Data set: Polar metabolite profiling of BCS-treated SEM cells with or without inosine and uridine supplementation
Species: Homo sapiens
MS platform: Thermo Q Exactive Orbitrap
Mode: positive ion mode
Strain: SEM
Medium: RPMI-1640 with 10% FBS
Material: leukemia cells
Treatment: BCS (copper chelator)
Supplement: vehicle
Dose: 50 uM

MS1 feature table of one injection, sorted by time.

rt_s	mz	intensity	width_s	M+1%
621	375.075	4.0e5	13	-
621	157.061	2.6e5	16	-
621	190.050	1.6e5	231	-
621	70.029	1.6e5	17	-
621	184.081	1.4e5	14	-
621	429.037	1.2e5	29	-
621	393.290	8.1e4	21	-
621	200.128	5.8e4	28	-
622	178.048	3.7e5	15	-
622	156.026	3.6e5	19	-
622	135.042	1.5e5	14	-
622	172.141	1.0e5	179	-
622	152.070	7.5e4	8	-
622	384.295	7.4e4	27	-
622	81.045	6.5e4	22	-
622	447.346	6.1e4	10	-
623	134.049	3.5e5	13	-
623	200.067	1.7e5	16	-
623	310.310	8.3e4	67	-
623	202.035	7.6e4	21	-
623	117.102	7.5e4	15	-
624	391.044	2.2e5	22	-
624	243.026	1.5e5	16	-
624	123.092	1.0e5	88	-
624	189.196	8.0e4	81	-
624	665.463	6.9e4	13	-
624	127.050	5.1e4	9	-
624	468.389	4.8e4	6	-
625	247.056	1.3e5	17	-
625	420.319	1.2e5	150	-
625	314.146	9.3e4	54	-
625	260.196	8.7e4	21	-
625	147.080	7.0e4	7	-
625	200.030	6.8e4	13	-
625	101.060	5.3e4	13	-
626	529.989	1.6e5	17	-
626	548.504	7.7e4	12	-
626	413.021	6.8e4	23	-
628	86.096	6.4e4	9	-
628	144.138	6.1e4	9	-
628	247.088	5.1e4	9	-
629	375.114	4.0e5	16	-
629	387.033	2.3e5	27	-
629	381.042	1.6e5	14	-
629	177.060	1.5e5	20	-
629	142.086	7.8e4	118	-
629	310.076	7.7e4	14	-
629	160.097	6.1e4	9	-
630	360.113	7.1e5	15	12
630	470.080	5.3e5	15	-
630	319.113	1.9e5	17	-
630	205.082	9.0e4	15	-
630	353.324	7.3e4	24	-
631	365.069	7.6e5	17	-
631	257.076	7.2e5	5	-
631	275.087	6.8e5	5	-
631	319.076	6.5e5	5	-
631	239.066	6.2e5	5	-
631	303.082	6.0e5	6	-
631	249.108	5.8e5	6	-
631	296.097	5.4e5	5	-
631	307.065	5.1e5	16	15
631	232.081	5.1e5	5	-
631	322.076	5.0e5	5	-
631	354.336	3.5e5	12	-
631	88.112	2.7e5	111	-
631	185.092	2.5e5	12	-
631	412.389	2.0e5	80	-
631	112.087	1.6e5	10	-
631	203.066	1.4e5	14	-
631	184.082	1.4e5	18	-
631	172.060	1.3e5	17	-
631	129.066	1.1e5	27	-
631	249.071	1.1e5	28	-
631	230.175	1.0e5	142	-
631	184.007	8.6e4	29	-
631	245.077	8.1e4	20	-
631	314.107	7.9e4	16	-
631	703.573	7.8e4	36	-
631	400.305	7.8e4	86	-
631	141.066	7.2e4	10	-
631	243.644	7.2e4	11	-
631	398.073	6.7e4	21	-
631	451.119	6.6e4	14	-
631	328.109	6.4e4	79	-
631	178.071	6.4e4	19	-
631	244.154	5.6e4	14	-
631	391.086	5.5e4	12	-
632	386.092	9.1e4	33	-
632	463.089	9.0e4	15	-
632	167.034	8.8e4	41	-
632	463.070	8.8e4	35	-
632	246.060	5.2e4	8	-
633	243.050	1.3e5	19	-
633	350.326	7.4e4	130	-
633	280.100	6.7e4	91	-
633	170.081	6.5e4	10	-
633	387.064	6.3e4	23	-
633	419.113	5.9e4	9	-
635	287.087	1.8e5	13	-
635	631.170	8.6e4	9	-
635	758.566	6.4e4	16	-
635	337.329	6.3e4	36	-
635	216.196	6.3e4	42	-
636	363.150	1.5e5	13	-
636	158.045	1.3e5	19	-
636	134.117	8.6e4	47	-
636	142.123	7.8e4	172	-
636	271.044	6.4e4	15	-
636	72.044	5.7e4	8	-
637	321.092	8.3e5	5	-
637	231.097	6.7e5	5	-
637	319.077	5.2e5	5	-
637	263.087	2.8e5	14	-
637	276.071	1.7e5	35	-
637	242.066	1.2e5	23	-
637	475.069	1.1e5	27	-
637	184.067	1.0e5	6	-
637	187.000	1.0e5	16	-
637	206.066	1.0e5	43	-
637	469.000	8.4e4	30	-
637	329.047	7.8e4	35	-
637	140.034	6.9e4	91	-
637	350.156	6.2e4	19	-
637	329.061	5.7e4	11	-
637	157.080	5.4e4	8	-
638	470.113	1.5e5	21	-
638	484.276	1.5e5	21	-
638	337.124	9.4e4	21	-
638	185.071	7.4e4	27	-
638	106.086	7.0e4	11	-
639	343.053	3.3e5	15	20
639	301.053	1.4e5	23	-
639	184.065	1.1e5	40	-
639	259.044	1.0e5	27	-
639	160.060	8.8e4	53	-
639	196.982	6.6e4	27	-
639	435.075	6.4e4	9	-
639	431.079	6.1e4	24	-
639	254.084	6.0e4	47	-
640	206.055	6.3e4	20	-
640	234.061	6.0e4	26	-
640	191.019	6.0e4	12	-
640	157.170	5.9e4	12	-
640	323.060	5.4e4	13	-
640	256.227	5.1e4	7	-
642	447.018	7.7e5	20	12
642	404.024	1.4e5	20	-
642	299.037	8.0e4	14	-
642	172.116	7.7e4	70	-
642	113.023	7.2e4	19	-
642	105.110	6.1e4	26	-
642	183.102	6.0e4	34	-
642	412.961	6.0e4	15	-
642	459.074	5.3e4	16	-
642	161.096	5.1e4	16	-
642	396.199	4.9e4	9	-
643	462.992	3.6e5	21	21
643	441.066	2.6e5	26	-
643	482.997	1.4e5	25	-
643	290.145	1.2e5	16	-
643	560.126	8.8e4	27	-
643	415.028	8.8e4	19	-
643	542.116	8.3e4	32	-
643	160.097	6.2e4	71	-
643	162.998	4.5e4	7	-
644	446.022	1.7e5	20	-
644	461.996	1.1e5	18	-
644	445.110	8.4e4	29	-
644	207.061	8.2e4	44	-
644	175.148	6.5e4	125	-
644	268.967	6.4e4	21	-
644	261.037	6.2e4	11	-
644	383.092	6.1e4	18	-
644	305.268	5.1e4	12	-
645	246.985	7.4e5	26	7
645	181.008	4.8e5	32	-
645	330.029	2.6e5	29	-
645	363.053	2.3e5	42	-
645	319.064	2.1e5	31	-
645	354.083	1.1e5	18	-
645	409.059	8.5e4	13	-
645	214.032	8.0e4	42	-
645	408.006	7.4e4	20	-
645	182.081	6.6e4	11	-
645	176.139	5.8e4	14	-
645	333.086	5.0e4	16	-
646	184.082	9.3e4	18	-
646	395.086	6.3e4	7	-
646	681.481	6.0e4	40	-
646	168.066	5.6e4	28	-
646	331.002	5.6e4	6	-
646	127.050	5.2e4	6	-
646	388.254	4.6e4	7	-
647	334.984	1.3e5	26	-
647	404.103	7.0e4	13	-
647	291.082	6.5e4	29	-
647	304.033	6.1e4	12	-
647	368.082	6.0e4	41	-
647	525.089	5.4e4	5	-
647	173.056	5.1e4	32	-
647	173.133	4.7e4	12	-
649	238.038	3.5e5	14	-
649	340.079	2.4e5	12	-
649	427.100	1.7e5	34	-
649	184.066	9.8e4	8	-
649	329.032	7.9e4	25	-
650	333.042	3.6e5	31	-
650	291.032	2.9e5	17	-
650	449.034	1.1e5	21	-
650	146.081	5.8e4	13	-
650	228.232	5.7e4	17	-
650	191.143	5.2e4	8	-
650	313.065	5.1e4	7	-
651	344.108	3.6e5	16	-
651	432.055	1.3e5	24	-
651	130.086	6.3e4	19	-
652	746.098	2.4e5	15	24
652	740.010	1.1e5	15	-
652	189.051	6.2e4	40	-
652	314.108	5.5e4	17	-
652	407.081	5.5e4	47	-
652	351.053	5.2e4	9	-
652	251.046	5.0e4	12	-
652	493.080	4.3e4	7	-
653	477.085	2.5e5	21	23
653	328.087	2.2e5	18	-
653	444.079	1.3e5	15	-
653	359.058	7.6e4	40	-
653	426.103	5.3e4	6	-
655	364.098	4.2e5	15	23
655	303.032	2.4e5	13	-
655	356.082	1.9e5	57	-
655	450.066	1.0e5	26	-
655	212.087	6.1e4	77	-
655	761.990	5.3e4	8	-
655	413.021	5.3e4	8	-
655	433.095	5.0e4	5	-
655	332.045	4.9e4	5	-
655	447.346	4.8e4	36	-
655	142.050	4.7e4	13	-
655	135.102	4.4e4	15	-
656	232.043	3.0e5	39	-
656	233.027	2.3e5	18	-
656	338.071	2.2e5	22	-
656	392.062	8.9e4	38	-
656	485.012	6.0e4	11	-
656	434.092	5.2e4	12	-
657	347.072	3.8e5	26	-
657	230.027	1.4e5	44	-
657	174.998	1.3e5	20	-
657	337.000	7.0e4	12	-
657	255.008	6.8e4	12	-
657	152.071	5.6e4	52	-
657	170.081	4.6e4	18	-
657	118.065	4.1e4	9	-
658	307.077	5.4e5	13	11
658	458.113	5.3e4	36	-
658	193.008	5.2e4	13	-
658	204.087	5.1e4	23	-
658	141.066	4.5e4	12	-
659	529.080	9.6e4	21	-
659	360.053	5.8e4	17	-
660	231.097	4.0e5	5	-
660	249.108	1.3e5	18	-
660	507.098	1.2e5	21	-
660	400.088	1.0e5	19	-
660	618.323	8.1e4	9	-
660	211.019	8.1e4	17	-
660	269.038	6.5e4	13	-
660	246.001	6.4e4	21	-
660	171.077	6.4e4	32	-
660	129.066	5.9e4	25	-
660	271.226	5.4e4	6	-
660	246.061	5.3e4	13	-
660	251.046	5.0e4	17	-
660	203.066	4.9e4	19	-
662	366.066	8.7e5	19	16
662	170.092	6.1e5	56	7
662	190.035	4.7e5	46	-
662	225.072	4.4e5	40	-
662	208.045	4.0e5	40	-
662	229.045	1.8e5	15	-
662	172.024	1.4e5	41	-
662	348.056	1.3e5	38	-
662	590.089	1.2e5	14	-
662	228.975	1.1e5	15	-
662	231.061	1.1e5	53	-
662	147.029	8.7e4	44	-
662	158.986	6.5e4	11	-
662	144.029	6.0e4	34	-
662	384.295	5.4e4	138	-
662	432.280	4.8e4	37	-
663	195.025	3.6e5	13	-
663	619.165	3.4e5	13	23
663	358.097	2.2e5	41	-
663	156.991	1.5e5	14	-
663	310.086	1.1e5	13	-
663	388.048	1.1e5	18	-
663	345.042	9.9e4	39	-
663	236.051	9.1e4	14	-
663	270.001	7.8e4	14	-
663	157.989	7.0e4	11	-
663	495.095	5.9e4	13	-
663	115.964	5.3e4	9	-
663	230.971	5.0e4	8	-
663	161.165	4.9e4	18	-
663	162.040	4.8e4	20	-
663	675.084	4.8e4	9	-
663	274.274	4.8e4	23	-
663	445.097	4.6e4	11	-
663	435.219	4.5e4	5	-
664	175.144	1.4e5	19	-
664	340.087	1.4e5	19	-
664	259.092	1.0e5	14	-
664	613.158	7.9e4	14	-
664	124.041	6.6e4	19	-
664	147.080	6.3e4	187	-
664	172.060	5.8e4	12	-
664	258.061	5.7e4	19	-
664	154.086	5.5e4	116	-
664	353.324	5.4e4	13	-
664	419.113	5.1e4	9	-
664	396.198	5.0e4	7	-
664	197.023	4.9e4	8	-
665	277.103	3.4e5	13	13
665	117.113	7.0e4	21	-
665	182.081	6.3e4	18	-
665	106.086	5.9e4	68	-
665	172.097	5.5e4	50	-
665	294.115	5.1e4	46	-
665	157.170	4.8e4	11	-
666	570.457	6.0e4	171	-
668	248.076	7.9e5	13	10
668	203.150	4.9e5	26	-
668	449.337	8.5e4	253	-
668	458.307	5.4e4	219	-
668	156.138	4.3e4	32	-
669	454.096	2.4e5	14	27
669	270.058	1.7e5	12	-
669	283.185	8.2e4	28	-
669	184.082	5.9e4	8	-
669	141.066	5.1e4	7	-
669	168.066	4.6e4	23	-
669	100.039	4.6e4	8	-
669	100.076	4.4e4	56	-
669	202.071	4.2e4	8	-
669	159.157	4.2e4	13	-
670	319.077	6.9e5	17	14
670	433.039	3.2e5	19	16
670	340.348	5.2e4	57	-
670	254.108	4.5e4	17	-
671	263.087	7.3e5	15	-
671	410.073	7.1e5	31	15
671	427.087	3.7e5	21	-
671	249.071	2.9e5	14	-
671	411.113	1.0e5	20	-
671	432.042	9.0e4	15	-
671	269.211	5.2e4	69	-
671	247.087	4.5e4	15	-
672	245.077	3.5e5	14	-
672	455.021	8.8e4	21	-
672	134.118	5.3e4	40	-
672	752.513	5.0e4	11	-
672	158.081	4.6e4	37	-
672	409.098	4.4e4	15	-
673	271.053	5.0e4	6	-
673	419.113	4.7e4	10	-
675	409.077	1.8e5	23	-
675	183.029	1.8e5	17	-
675	340.027	1.6e5	58	-
675	333.021	8.0e4	21	-
675	264.090	7.8e4	14	-
675	477.368	6.5e4	73	-
675	415.028	6.4e4	37	-
675	184.082	5.4e4	15	-
675	285.069	4.2e4	10	-
675	219.050	4.1e4	11	-
676	312.092	3.3e5	18	-
676	277.055	1.9e5	19	-
676	262.887	9.0e4	18	-
676	274.055	8.5e4	13	-
676	506.257	5.2e4	36	-
676	175.090	4.1e4	7	-
677	486.109	7.4e4	14	-
677	157.170	5.6e4	33	-
677	187.024	4.4e4	11	-
677	537.192	4.4e4	18	-
677	256.227	4.0e4	27	-
678	129.018	1.0e5	69	-
678	216.196	6.1e4	144	-
678	518.173	5.0e4	7	-
679	317.049	5.2e5	30	12
679	364.098	5.1e5	17	-
679	335.060	6.8e4	32	-
679	366.084	4.8e4	14	-
679	287.039	4.7e4	17	-
679	542.116	4.5e4	13	-
679	191.143	4.4e4	25	-
679	370.331	4.3e4	24	-
